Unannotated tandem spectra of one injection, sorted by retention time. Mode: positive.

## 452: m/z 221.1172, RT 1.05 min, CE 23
221.1174 100
202.0782 27
90.9769 18
165.0542 6
193.2479 4
163.9637 4

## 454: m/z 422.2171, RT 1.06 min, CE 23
202.0781 100
88.9783 21
273.8904 20
378.0789 19
382.9043 18
53.0816 17
51.9338 16

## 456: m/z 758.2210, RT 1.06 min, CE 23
299.0615 100
429.0886 57
503.1084 57
415.0361 47
359.0279 39
355.0695 36
281.0508 33
221.0846 15
239.0954 14
149.0451 13
341.0179 12
167.0554 10
225.0434 7
751.6340 6
295.1031 6
369.1225 6
443.7350 5
758.2258 5
192.1468 5
107.9388 5
546.8406 4
248.7166 4
171.8393 4
340.7817 4

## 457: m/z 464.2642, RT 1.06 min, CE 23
202.0894 100
122.6693 50
176.1584 49
74.5825 48
286.0833 46
83.7797 44
306.5128 44
56.2362 44

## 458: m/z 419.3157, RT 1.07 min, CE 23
203.0703 100
88.9783 77
51.8906 74
147.7147 72
76.7263 65
86.1828 62

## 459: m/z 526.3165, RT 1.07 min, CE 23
228.9653 100
368.7635 23
230.1587 21
76.0946 21
242.7447 20
171.1264 19

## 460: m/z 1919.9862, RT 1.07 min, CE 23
202.0658 100
1016.3440 63
723.8807 61
1020.8118 57
1029.6033 56
233.6875 55
1126.7347 54
416.6207 52
596.4695 51
223.2273 49
170.5898 48
203.9061 47
321.7623 45

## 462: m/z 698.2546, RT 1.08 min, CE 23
473.3476 100
414.0030 92
160.9329 90
271.1897 84

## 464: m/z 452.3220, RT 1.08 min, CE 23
104.1758 100
114.8362 99
82.7129 89
80.3074 88
92.0799 87
122.4786 84
83.9204 81

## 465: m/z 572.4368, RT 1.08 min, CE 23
202.0893 100
171.7979 55

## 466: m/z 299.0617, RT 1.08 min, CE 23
225.1280 100
299.0637 47
87.0083 45
145.1078 41
281.0514 38
133.0226 37
59.9907 35

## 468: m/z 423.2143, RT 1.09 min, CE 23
423.2137 100
202.0893 11
65.8982 5
85.0411 5
136.9852 5
163.1596 5
368.4283 5
282.9802 5
167.8723 5

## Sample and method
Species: Homo sapiens
Mass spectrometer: Thermo Orbitrap Exploris 240
Time: 72 hours post infection
Strain: HFF-hTERT fibroblasts
Material: cultured fibroblast cells
Treatment: HCMV infection (TB40/E-GFP)
Run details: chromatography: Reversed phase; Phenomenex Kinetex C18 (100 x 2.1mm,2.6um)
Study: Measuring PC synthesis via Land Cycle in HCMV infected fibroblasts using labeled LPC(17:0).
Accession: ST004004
